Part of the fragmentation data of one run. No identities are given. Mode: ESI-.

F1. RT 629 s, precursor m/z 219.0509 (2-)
high	219.0512 87.0078
mid	129.0184 109.0287 85.0286
low	184.5887 156.2290 141.0188 133.9429 133.0655 121.0281 113.0233 111.0077 107.8834 97.0281 86.3645 83.9442 83.0490 83.0128 81.0334 77.0384 76.8219 71.0127 69.0333 65.0384 64.4169 59.0128 57.0334

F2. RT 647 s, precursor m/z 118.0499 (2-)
high	74.0237 72.0080
mid	118.0501
low	134.2175 121.8024 107.8946 96.2397 91.3185 82.9069 78.7830 77.8439 76.0425 75.8546 63.0758 58.9458

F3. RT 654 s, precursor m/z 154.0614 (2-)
high	154.0616
mid	137.0349 93.0448
low	136.0509 118.0397 110.0714 109.0396 108.0557 81.0448 80.0370 72.0080 67.0291 66.0338

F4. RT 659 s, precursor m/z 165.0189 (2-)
high	75.0078
mid	147.0293 129.0185 121.0287 59.0127
low	149.0090 121.0651 119.0495 101.0234 99.0078 89.0234 87.0078 85.0285 72.9921 71.0128 57.0335

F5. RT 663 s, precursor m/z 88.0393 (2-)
high	88.0394
low	91.9253 76.5521 76.5479 73.3789 73.3748 73.3270 70.3718 70.3499 70.3169 64.6074

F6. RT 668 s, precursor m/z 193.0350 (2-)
high	193.0354 113.0235 85.0285 72.9921 71.0128 59.0128
mid	131.0342 103.0028 101.0236 89.0235 73.0286
low	175.0239 163.0234 157.0130 155.9541 133.7069 129.0184 107.8867 99.0075 96.2274 95.0126 87.4850 87.4136 86.3626 79.7721 75.0075 70.7004 57.0333

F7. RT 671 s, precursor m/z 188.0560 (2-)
high	188.0562 170.0454 144.0659 128.0345 102.0551
mid	100.0759 88.0393 59.0128
low	156.0630 146.0452 133.7964 126.0555 100.0395 98.0235 79.7400 79.6441 76.3718 76.3112 58.0287

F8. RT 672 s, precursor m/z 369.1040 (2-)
high	369.1058 111.0079
mid	173.0088
low	289.0725 230.9975 195.0872 123.0445 87.0077 67.0178 57.0334

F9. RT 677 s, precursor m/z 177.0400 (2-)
high	159.0293 129.0185 85.0285 72.9920
mid	177.0399 99.0079 97.0285 89.0233
low	184.6180 156.2697 156.2535 147.0291 141.0178 133.9632 117.0183 115.0386 87.0437 87.0073 76.6555 76.4675 75.0076 71.0126 70.3550 69.0335 64.4220 59.0125 57.0335 55.0178

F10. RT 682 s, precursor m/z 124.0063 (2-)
high	124.0066 79.9563
low	106.9792 76.5680 64.9690

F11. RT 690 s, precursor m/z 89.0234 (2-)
high	89.0234
low	107.8890 87.0073 79.8980 77.9507 73.4301 73.4016 73.3206 73.3166 73.3100 71.0126 70.2253 70.1496 64.4216 60.4498 59.8653 59.0126 54.2807

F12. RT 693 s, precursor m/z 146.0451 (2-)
high	146.0452 128.0345 102.0551
low	161.9461 156.1140 133.8371 91.9199 91.8160 91.8096 91.7981 91.7904 86.3582 85.0279 83.7551 83.6594 83.6537 83.6432 77.8267 76.6261 76.6214 76.5669 76.5331 73.3135 73.3036 70.6938 70.2927 70.2887 54.1235

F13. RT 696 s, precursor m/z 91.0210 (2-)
high	93.0004 74.9898
mid	91.0212 59.9662
low	75.9613 59.0127 58.9410

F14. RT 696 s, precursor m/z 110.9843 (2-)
high	78.9580
low	110.9843

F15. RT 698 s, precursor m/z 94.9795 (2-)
high	94.9797 76.9691

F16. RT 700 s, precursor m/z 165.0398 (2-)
high	165.0400 75.0077
mid	129.0186
low	149.0085 147.0291 121.0650 121.0281 119.0491 111.0079 101.0231 99.0075 95.6474 91.2780 89.0229 87.0502 87.0079 85.0282 83.1666 83.0543 83.0231 79.8696 79.3764 77.9480 72.9917 72.8820 71.0124 64.4202 59.0127

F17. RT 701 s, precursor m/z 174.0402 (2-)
high	174.0405 130.0500 88.0394
mid	115.0029 114.0188 59.0127 58.0287
low	156.0286 133.9272 132.0853 121.7945 112.0393 90.9443 86.8111 86.7646 86.0234 82.9051 82.8671 79.2728 79.2619 77.9488 75.9022 75.8842 75.8532 75.8071 71.0126 70.0286 61.9871

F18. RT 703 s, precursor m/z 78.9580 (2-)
high	78.9581

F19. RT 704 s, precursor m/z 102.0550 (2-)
high	102.0551
low	96.2289 86.8253 86.6964 84.0444 82.9494 82.8199 79.2771 79.2353 77.9419 75.7708 73.0618 68.9599 58.9384

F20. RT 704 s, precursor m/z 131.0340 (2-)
high	87.0442
mid	131.0344
low	148.5955 133.7349 114.0188 113.0235 96.3731 86.3589 85.0647 83.4408 79.8220 76.3483 70.6933 66.7078 65.7674 63.9209 58.9334 53.1086

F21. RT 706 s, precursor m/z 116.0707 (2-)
high	116.0708
low	133.8802 107.8863 101.2105 98.7378 91.9436 90.8923 87.5982 87.5630 86.3674 83.6287 80.0486 80.0437 77.9487 76.6048 76.6000 76.5540 76.5313 73.4384 73.3550 70.3435 70.3118 67.4393 64.4198 50.8243 50.4567

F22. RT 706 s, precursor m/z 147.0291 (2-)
high	147.0284 129.0381 103.0585 87.0078 85.0284
mid	129.0194 115.0023 103.0386 102.0553 57.0335
low	165.0903 125.2119 111.1797 101.0228 91.2329 91.1721 83.2275 83.1553 83.0358 79.5977 72.4947 71.0125 70.6997 66.7324 64.4199 59.0125 58.9378 52.6165

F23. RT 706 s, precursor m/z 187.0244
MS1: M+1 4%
high	125.0236
mid	187.0246 143.0343 99.0441
low	169.0132 156.0267 156.0139 145.0973 143.0529 115.0389 81.0333

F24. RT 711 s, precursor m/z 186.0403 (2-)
high	186.0406 142.0502
low	168.0300

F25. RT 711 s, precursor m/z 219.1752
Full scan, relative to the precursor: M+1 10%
high	219.1755
low	133.9313 131.0343 117.1396 111.0414 82.9056 82.8781 69.0911

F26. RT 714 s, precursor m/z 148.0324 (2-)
high	148.0325 88.0112 86.0318
mid	130.0218 87.0076 85.0280 57.0332
low	156.3109 134.0150 130.0496 121.7964 104.0597 104.0423 102.0265 96.2313 86.3670 84.0790 83.8933 83.8880 80.3349 76.7907 76.7573 76.7511 76.7297 70.4886 64.4199 58.0366 54.1290

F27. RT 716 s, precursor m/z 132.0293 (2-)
high	132.0294 88.0394
mid	115.0027 71.0130
low	148.2733 133.9930 127.7138 114.0186 96.2299 88.5825 86.3653 80.2928 80.0851 76.8956 76.8447 72.0080 71.0168 70.6958 67.6436 58.9368 52.8285

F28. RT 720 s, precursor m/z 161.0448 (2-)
high	161.0451 143.0343
mid	117.0548 115.0390 101.0236 99.0442 71.0491 59.0128
low	134.0278 131.0341 113.0231 97.0285 87.0078 85.0284 84.0298 80.2878 80.2830 77.9431 76.8597 76.7927 76.7877 76.7639 73.0284 71.0129 70.5856 70.5269 69.0335 57.0333

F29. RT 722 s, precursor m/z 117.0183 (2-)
high	73.0285
low	133.9610 133.9488 121.7890 117.0180 107.8853 105.5679 105.1279 96.6001 96.2283 95.5443 86.9386 86.9015 83.0748 83.0295 82.9811 79.3783 79.3415 79.2492 75.9777 75.9628 75.9204 75.1108 70.7003 63.6639 58.9391 56.7445 55.0178

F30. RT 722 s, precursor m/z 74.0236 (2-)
high	74.0237
low	91.5705 77.9434 76.4063 76.4021 76.3793 70.6963 70.2643 70.1720 70.0967 64.4148

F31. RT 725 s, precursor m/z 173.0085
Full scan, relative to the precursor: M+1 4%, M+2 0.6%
high	111.0079
mid	173.0088 154.9980 129.0184 85.0285
low	154.9470 101.0235 99.0078 72.9921 67.0180

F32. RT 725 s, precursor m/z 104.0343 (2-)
high	104.0344 74.0237 72.0081
low	111.2077 111.1802 107.8862 96.2301 95.4454 91.0694 86.8243 86.7499 86.3745 83.0669 82.9759 79.0418 77.9480 76.0020 75.8369 72.8238 60.3093 59.0661 58.9396 58.8180

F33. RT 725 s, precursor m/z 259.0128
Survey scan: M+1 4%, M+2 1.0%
high	259.0135 96.9591
low	79.9564 59.0127

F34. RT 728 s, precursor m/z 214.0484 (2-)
high	214.0486 140.0111 78.9580
mid	152.9950
low	171.0065 107.8894 83.0510 83.0155 83.0101 77.9509 75.9517

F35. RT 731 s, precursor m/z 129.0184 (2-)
high	129.0185 101.0234 85.0285
low	144.3129 134.1064 121.7924 107.8839 100.6429 96.2300 91.2818 83.1741 83.1501 79.9563 57.0334

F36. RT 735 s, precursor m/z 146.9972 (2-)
high	129.0185
mid	103.0391 101.0235 85.0285 57.0335
low	87.0080

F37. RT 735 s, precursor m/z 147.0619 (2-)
high	129.0186
mid	103.0391 101.0235 85.0285 57.0335
low	87.0074

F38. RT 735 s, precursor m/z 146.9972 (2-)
high	129.0186
mid	103.0391 101.0235 85.0285 57.0335

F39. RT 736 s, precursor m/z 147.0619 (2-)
high	129.0186
mid	103.0391 101.0235 85.0285 57.0335
low	87.0076

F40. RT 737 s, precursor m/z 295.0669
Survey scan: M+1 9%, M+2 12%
high	147.0293 111.0079
mid	295.0683 173.0085 129.0186
low	107.8788 103.0387 101.0230 91.9763 91.9698 87.0073 85.0281 80.0176 67.0177 57.0332

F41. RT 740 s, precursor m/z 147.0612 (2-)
high	129.0185
mid	103.0391 101.0234 85.0285 57.0335

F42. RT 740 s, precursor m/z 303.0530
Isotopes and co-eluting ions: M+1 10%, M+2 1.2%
high	303.0536
mid	173.0258
low	129.0185 101.0235 85.0285 67.0176

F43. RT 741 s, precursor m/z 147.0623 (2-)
high	129.0186
mid	103.0392 101.0234 85.0285 57.0335

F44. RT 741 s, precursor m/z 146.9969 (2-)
high	129.0186
mid	103.0391 101.0234 85.0285 57.0335

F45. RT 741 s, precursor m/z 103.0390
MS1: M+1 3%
high	103.0391 57.0335
low	101.0228 85.0281 83.0529 77.9529 76.0612 76.0107 75.9180

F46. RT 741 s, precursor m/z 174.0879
high	131.0818
low	174.0879

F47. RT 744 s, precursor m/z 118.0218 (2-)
high	118.0216 74.0318
mid	100.0108 73.0284
low	138.2409 134.1571 107.8914 100.4296 86.9064 86.8512 86.8454 86.3715 83.1444 83.0013 82.9739 79.3717 79.3484 79.3002 77.9522 77.7890 75.9414 75.8965 75.8646 75.8513 64.4223 58.9432 54.7238 54.1343

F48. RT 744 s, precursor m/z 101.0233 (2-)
high	101.0237 60.9919 56.9947
mid	83.2323 83.0134 79.1461 73.0284 57.0332
low	109.7020 99.2332 92.8687 86.7330 79.1694 75.8730 72.5786 69.6401 54.1238 53.6692 52.9913 52.0624

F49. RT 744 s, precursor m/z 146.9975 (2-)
high	129.0185
mid	103.0391 101.0235 85.0285 57.0335

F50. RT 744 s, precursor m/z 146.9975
high	129.0185
mid	103.0391 101.0235 85.0285 57.0335

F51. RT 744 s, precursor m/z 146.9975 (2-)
high	129.0185
mid	103.0391 101.0234 85.0285 57.0335

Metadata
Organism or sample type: Homo sapiens
MS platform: Thermo Q Exactive HF hybrid Orbitrap
This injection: time: infancy; clinical group: peanut allergic; material: feces; chromatography: HILIC; SeQuant ZIC-pHILIC (150 x 2.1 mm,5um); allergic infant: Allergic infant
Title: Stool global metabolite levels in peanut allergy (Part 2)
